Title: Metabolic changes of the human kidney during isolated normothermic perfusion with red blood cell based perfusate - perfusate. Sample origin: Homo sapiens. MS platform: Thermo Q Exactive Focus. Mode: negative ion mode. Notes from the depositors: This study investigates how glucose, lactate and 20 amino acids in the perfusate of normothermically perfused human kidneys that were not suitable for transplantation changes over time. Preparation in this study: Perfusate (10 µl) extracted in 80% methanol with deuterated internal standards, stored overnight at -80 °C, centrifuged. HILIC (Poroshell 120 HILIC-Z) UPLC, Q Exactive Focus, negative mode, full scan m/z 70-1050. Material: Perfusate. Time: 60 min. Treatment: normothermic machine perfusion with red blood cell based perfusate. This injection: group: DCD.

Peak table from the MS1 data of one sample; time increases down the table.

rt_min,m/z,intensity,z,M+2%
0.31,699.475,3.1e5,-,-
0.31,599.552,3.1e5,1,33
0.31,163.912,3.0e5,-,-
0.31,700.476,2.8e5,1,-
0.31,204.904,2.7e5,-,-
0.31,139.932,2.4e5,-,-
0.31,289.087,2.4e5,-,-
0.31,238.836,2.4e5,-,-
0.31,616.554,2.3e5,-,-
0.31,243.066,2.1e5,-,-
0.31,397.108,2.1e5,-,-
0.31,381.113,2.0e5,-,-
0.31,661.612,1.9e5,-,-
0.31,113.926,1.9e5,-,-
0.31,138.019,1.8e5,-,-
0.31,617.554,1.7e5,1,-
0.31,300.979,1.7e5,-,-
0.31,174.016,1.7e5,-,-
0.31,227.071,1.7e5,-,-
0.31,141.924,1.7e5,-,-
0.31,213.851,1.7e5,-,-
0.31,198.905,1.6e5,-,-
0.31,202.903,1.6e5,-,-
0.31,200.851,1.6e5,-,-
0.31,262.818,1.5e5,-,-
0.31,261.839,1.4e5,-,-
0.31,149.061,1.3e5,-,-
0.31,163.917,1.3e5,-,-
0.31,337.905,1.1e5,-,-
0.31,259.819,1.1e5,-,-
0.31,203.904,1.1e5,-,-
0.31,415.696,1.1e5,-,-
0.31,200.858,1.0e5,-,-
0.31,287.994,1.0e5,-,-
0.31,259.864,1.0e5,-,-
0.31,163.040,9.6e4,-,-
0.31,183.005,9.6e4,-,-
0.31,412.715,9.3e4,-,-
0.31,362.743,9.2e4,-,-
0.31,163.076,9.0e4,-,-
0.31,260.818,8.5e4,-,-
0.31,256.820,8.1e4,-,-
0.31,199.076,7.7e4,-,-
0.31,311.295,6.3e4,-,-
0.31,164.072,6.2e4,-,-
0.31,360.743,6.1e4,-,-
0.31,107.426,6.0e4,-,-
0.31,177.056,5.9e4,-,-
0.31,187.097,5.5e4,-,-
0.31,150.056,5.4e4,-,-
0.31,346.993,5.4e4,-,-
0.31,459.669,5.0e4,-,-
0.31,239.060,4.9e4,-,-
0.31,165.041,4.7e4,-,-
0.31,359.744,4.6e4,-,-
0.31,186.925,4.3e4,-,-
0.31,131.916,3.4e4,-,-
0.31,156.895,3.0e5,-,-
0.31,206.942,3.0e5,-,-
0.31,299.775,2.6e5,-,-
0.31,338.760,2.5e5,1,-
0.31,219.175,2.3e5,1,-
0.31,438.686,2.3e5,1,15
0.31,105.989,2.2e5,-,-
0.31,319.776,2.1e5,-,-
0.31,497.632,2.1e5,1,-
0.31,164.895,1.7e5,-,-
0.31,334.745,1.5e5,-,-
0.31,172.088,1.5e5,-,-
0.31,258.864,1.4e5,-,-
0.31,312.790,1.4e5,-,-
0.31,125.900,1.3e5,-,-
0.31,138.890,1.2e5,-,-
0.31,300.776,1.0e5,-,-
0.31,198.931,9.7e4,-,-
0.31,238.815,9.6e4,-,-
0.31,264.968,9.3e4,-,-
0.31,697.481,9.2e4,-,-
0.31,238.913,8.8e4,-,-
0.31,206.906,8.8e4,-,-
0.31,147.946,8.5e4,-,-
0.31,261.861,8.2e4,-,-
0.31,100.926,7.9e4,-,-
0.31,538.611,7.8e4,-,-
0.31,257.846,7.6e4,-,-
0.31,200.904,7.2e4,-,-
0.31,233.825,6.5e4,-,-
0.31,638.536,6.2e4,-,-
0.31,197.856,6.0e4,-,-
0.31,127.897,5.8e4,-,-
0.31,165.055,5.7e4,-,-
0.31,539.612,5.5e4,-,-
0.31,336.742,5.4e4,-,-
0.31,239.836,5.3e4,-,-
0.31,149.944,5.1e4,-,-
0.31,142.925,4.7e4,-,-
0.31,100.933,4.4e4,-,-
0.31,336.766,4.2e4,-,-
0.31,183.102,3.8e4,-,-
0.31,297.781,3.7e4,-,-
0.31,126.056,3.7e4,-,-
0.31,585.854,3.3e4,-,-
0.31,301.774,3.3e4,-,-
0.32,214.071,2.7e5,-,-
0.32,81.046,1.6e5,-,-
0.32,189.140,1.4e5,-,-
0.32,156.944,1.1e5,-,-
0.32,392.762,4.5e4,-,-
0.32,520.678,3.2e4,-,-
0.32,297.828,3.2e4,-,-
0.32,175.124,7.8e4,-,-
0.32,235.120,7.0e4,-,-
0.32,74.033,5.4e4,-,-
0.32,145.051,4.6e4,-,-
0.32,134.080,4.0e4,-,-
0.33,96.986,8.5e4,-,-
0.33,138.910,6.2e4,-,-
0.33,194.093,5.9e4,-,-
0.33,215.138,5.9e4,-,-
0.33,192.078,5.7e4,-,-
0.33,180.078,5.5e4,-,-
0.33,301.831,5.3e4,-,-
0.33,187.051,5.1e4,-,-
0.33,292.837,1.9e5,1,-
0.34,201.906,2.3e5,-,-
0.34,158.956,1.0e5,-,-
0.34,416.815,7.8e4,-,-
0.34,209.130,5.6e4,-,-
0.35,76.970,7.0e4,-,-
0.36,96.986,7.3e4,-,-
0.36,334.797,4.4e4,-,-
0.36,156.921,1.2e5,-,-
0.37,221.874,6.0e4,-,-
0.37,338.795,5.2e4,-,-
0.38,96.986,7.6e4,-,-
0.38,394.868,7.6e4,-,-
0.38,123.989,5.4e4,-,-
0.38,157.006,4.9e4,-,-
0.38,337.796,4.7e4,-,-
0.39,340.796,7.6e4,-,-
0.39,196.853,5.4e4,-,-
0.39,315.894,3.7e4,-,-
0.39,339.796,3.6e4,-,-
0.40,152.035,2.1e5,1,-
0.40,174.887,5.5e4,-,-
0.40,223.872,4.6e4,-,-
0.40,151.043,4.3e4,-,-
0.40,112.001,3.8e4,-,-
0.40,316.890,1.3e5,1,-
0.41,85.029,4.7e4,-,-
0.41,101.061,2.1e5,-,-
0.42,87.045,2.1e5,-,-
0.42,178.903,3.1e4,-,-
0.43,194.856,6.3e4,-,-
0.45,125.900,4.4e4,-,-
0.47,143.916,5.6e4,-,-
0.47,264.944,3.3e4,-,-
0.47,142.996,3.0e4,-,-
0.51,96.977,5.9e4,-,-
0.51,95.980,8.3e4,-,-
0.51,234.872,3.9e4,-,-
0.53,238.870,4.7e4,-,-
0.57,240.871,6.1e4,-,-
0.62,116.072,3.1e4,-,-
0.64,237.871,4.0e4,-,-
0.68,178.963,3.5e4,-,-
0.71,192.911,1.3e5,-,-
0.72,272.883,4.8e4,-,-
0.72,196.910,3.1e4,-,-
0.77,364.056,3.1e4,-,-
0.78,196.903,1.0e5,-,-
0.81,100.986,6.1e4,-,-
0.81,125.900,3.4e4,-,-
0.84,140.986,5.6e4,-,-
0.84,125.900,3.4e4,-,-
0.86,213.075,3.0e4,-,-
0.90,96.986,8.3e4,-,-
0.90,287.082,6.7e4,-,-
0.90,162.982,5.5e4,-,-
0.91,157.976,3.2e4,-,-
0.92,125.900,3.4e4,-,-
0.94,214.047,3.8e4,-,-
0.95,156.005,8.2e4,-,-
0.96,172.958,2.6e5,-,-
0.98,83.033,9.7e4,-,-
0.99,217.878,3.8e4,-,-
0.99,371.055,3.7e4,-,-
1.02,134.973,8.7e4,-,-
1.02,101.981,5.6e4,-,-
1.02,433.141,3.5e4,-,-
1.04,246.951,2.2e5,-,-
1.05,200.020,3.1e4,-,-
1.06,125.900,3.3e4,-,-
1.08,141.924,6.0e4,-,-
1.08,321.210,3.2e4,-,-
1.10,293.179,2.8e5,1,-
1.10,204.981,8.3e4,-,-
1.10,337.205,6.5e4,1,-
1.10,315.975,3.4e4,-,-
1.10,151.040,3.0e5,1,-
1.10,273.080,2.6e5,1,-
1.10,279.164,6.5e4,-,-
1.10,381.231,4.5e4,-,-
1.11,309.174,2.5e5,1,-
1.11,213.023,1.5e5,-,-
1.12,353.200,1.6e5,1,-
1.12,188.986,1.5e5,-,-
1.12,201.023,9.7e4,-,-
1.12,206.929,7.8e4,-,-
1.12,208.926,5.5e4,-,-
1.12,125.900,3.2e4,-,-
1.13,221.104,2.1e5,-,-
1.13,190.859,4.0e4,-,-
1.14,397.227,8.9e4,1,-
1.14,96.986,7.9e4,-,-
1.14,183.005,4.5e4,-,-
1.15,271.985,5.5e4,-,-
1.16,182.009,6.0e4,-,-
1.16,441.253,4.8e4,-,-
1.16,172.991,1.2e5,-,-
1.16,367.159,4.2e4,-,-
1.18,172.025,5.9e4,-,-
1.20,178.880,7.1e4,-,-
1.20,146.908,4.8e4,-,-
1.20,369.174,4.0e4,-,-
1.21,155.874,2.8e5,-,-
1.21,157.872,1.5e5,-,-
1.21,179.919,6.6e4,-,-
1.21,159.869,4.0e4,-,-
1.21,181.917,3.2e4,-,-
1.21,210.088,1.6e5,-,-
1.21,96.986,7.6e4,-,-
1.23,695.311,2.0e5,1,9
1.24,238.078,2.2e5,2,-
1.24,287.081,6.4e4,-,-
1.25,371.120,4.9e4,-,-
1.25,154.947,3.7e4,-,-
1.26,431.088,1.7e5,1,-
1.26,91.022,1.1e5,-,-
1.26,388.155,4.6e4,-,-
1.26,357.068,3.8e4,-,-
1.26,341.179,3.3e4,-,-
1.26,152.939,3.1e4,-,-
1.27,176.984,1.3e5,-,-
1.27,98.967,4.7e4,-,-
1.27,265.181,3.3e4,-,-
1.28,167.045,3.5e4,-,-
1.29,91.022,1.8e5,-,-
1.29,327.164,4.1e4,-,-
1.29,376.074,3.8e4,-,-
1.29,373.100,3.6e4,-,-
1.29,239.024,3.4e4,-,-
1.29,194.940,3.3e4,-,-
1.29,368.082,4.2e4,-,-
1.30,194.082,7.6e4,-,-
1.30,270.208,4.9e4,-,-
1.30,253.076,4.0e4,-,-
1.30,243.179,1.6e5,-,-
1.30,390.077,3.2e4,-,-
1.30,336.327,3.1e4,-,-
1.31,163.113,1.2e5,-,-
1.31,398.354,5.6e4,-,-
1.31,452.073,4.4e4,-,-
1.31,382.333,4.2e4,-,-
1.32,299.081,1.4e5,-,-
1.32,193.124,5.2e4,-,-
1.32,196.025,3.1e4,-,-
1.32,285.065,5.7e4,-,-
1.33,285.207,2.0e5,1,-
1.33,205.087,1.0e5,-,-
1.34,212.002,1.2e5,-,-
1.34,179.071,1.2e5,-,-
1.34,389.291,9.5e4,-,-
1.34,152.986,4.0e4,-,-
1.35,259.028,2.4e5,-,-
1.35,273.080,9.5e4,-,-
1.36,378.053,3.6e4,-,-
1.36,153.103,1.9e5,-,-
1.36,213.124,1.0e5,-,-
1.39,250.054,5.1e4,-,-
1.39,445.200,3.9e4,-,-
1.40,259.137,1.2e5,-,-
1.41,445.085,1.4e5,-,-
1.41,211.046,7.9e4,-,-
1.41,332.084,5.2e4,-,-
1.41,267.055,4.3e4,-,-
1.41,299.202,4.3e4,-,-
1.41,226.061,1.4e5,1,-
1.41,329.248,1.3e5,-,-
1.41,394.333,5.3e4,-,-
1.41,450.094,3.7e4,-,-
1.41,447.082,3.2e4,-,-
1.42,328.236,1.8e5,-,-
1.42,524.112,3.1e4,-,-
1.43,144.045,1.2e5,-,-
1.43,126.905,9.9e4,-,-
1.43,119.947,9.5e4,-,-
1.43,130.957,3.9e4,-,-
1.44,384.312,3.8e4,-,-
1.44,301.060,1.1e5,-,-
1.44,208.926,3.4e4,-,-
1.44,156.103,3.3e4,-,-
1.44,314.234,3.1e4,-,-
1.45,141.011,1.4e5,-,-
1.45,150.009,4.3e4,-,-
1.45,209.118,3.2e4,-,-
1.45,295.264,1.2e5,-,-
1.45,172.991,9.3e4,-,-
1.45,119.061,8.9e4,-,-
1.45,164.091,8.3e4,-,-
1.45,203.002,5.6e4,-,-
1.45,317.225,5.3e4,-,-
1.45,353.343,4.7e4,-,-
1.45,158.061,4.0e4,-,-
1.46,387.097,1.3e5,-,-
1.46,337.311,1.3e5,-,-
1.46,167.837,1.3e5,-,-
1.46,207.139,8.9e4,-,-
1.46,325.238,8.7e4,-,-
1.46,250.145,7.2e4,-,-
1.46,381.173,6.9e4,-,-
1.46,213.023,6.9e4,-,-
1.46,339.326,6.7e4,-,-
1.46,361.235,6.3e4,-,-
1.46,152.986,6.1e4,-,-
1.46,521.315,4.7e4,-,-
1.46,568.334,4.6e4,-,-
1.46,156.012,4.5e4,-,-
1.46,367.246,4.1e4,-,-
1.46,193.087,4.0e4,-,-
1.46,172.025,3.9e4,-,-
1.46,246.008,3.8e4,-,-
1.46,225.025,2.7e5,-,-
1.46,315.058,2.5e5,-,-
1.46,329.269,2.4e5,-,-
1.46,298.046,2.2e5,-,-
1.46,246.075,1.9e5,-,-
1.46,563.505,1.7e5,1,-
1.46,169.834,1.5e5,-,-
1.46,365.267,1.4e5,-,-
1.46,169.051,1.2e5,-,-
1.46,232.993,1.2e5,-,-
1.46,341.250,1.0e5,-,-
1.46,96.987,9.8e4,-,-
1.46,411.385,8.9e4,-,-
1.46,447.296,8.7e4,-,-
1.46,449.313,8.7e4,-,-
1.46,449.061,8.6e4,-,-
1.46,257.939,8.3e4,-,-
1.46,383.189,7.6e4,-,-
1.46,232.059,7.4e4,-,-
1.46,367.358,7.3e4,-,-
1.46,330.919,7.3e4,-,-
1.46,449.043,7.3e4,-,-
1.46,331.264,7.0e4,-,-
1.46,365.231,6.6e4,-,-
1.46,454.052,6.1e4,-,-
1.46,201.023,5.9e4,-,-
1.46,395.390,5.6e4,-,-
1.46,198.954,4.3e4,-,-
1.46,179.056,4.1e4,-,-
1.46,163.840,3.7e4,-,-
1.47,537.489,2.8e5,1,-
1.47,307.264,2.8e5,1,-
1.47,375.221,2.4e5,-,-
1.47,212.002,1.7e5,-,-
1.47,565.521,1.6e5,1,-
1.47,145.077,1.4e5,-,-
1.47,359.047,1.2e5,-,-
1.47,397.368,8.3e4,-,-
1.47,324.052,8.1e4,-,-
1.47,559.472,7.3e4,-,-
1.47,243.036,7.1e4,-,-
1.47,321.203,6.6e4,-,-
1.47,417.322,6.4e4,-,-
1.47,181.036,5.8e4,-,-
1.47,117.919,5.0e4,-,-
1.47,210.077,4.3e4,-,-
1.48,539.505,2.9e5,1,-
1.48,233.155,1.8e5,-,-
1.48,421.281,1.7e5,-,-
1.48,535.473,1.5e5,-,-
1.48,389.076,1.5e5,-,-
1.48,188.986,1.5e5,-,-
1.48,216.880,1.5e5,-,-
1.48,363.251,1.2e5,-,-
1.48,355.158,1.2e5,-,-
1.48,561.489,1.1e5,-,-
1.48,205.087,1.0e5,-,-
1.48,125.061,1.0e5,-,-
1.48,339.254,1.0e5,-,-
1.48,189.003,9.9e4,-,-
1.48,211.134,8.8e4,-,-
1.48,521.083,8.5e4,-,-
1.48,319.152,7.7e4,-,-
1.48,317.037,7.6e4,-,-
1.48,150.002,6.0e4,-,-
1.48,131.061,5.6e4,-,-
1.48,333.131,5.5e4,-,-
1.48,446.085,5.4e4,-,-
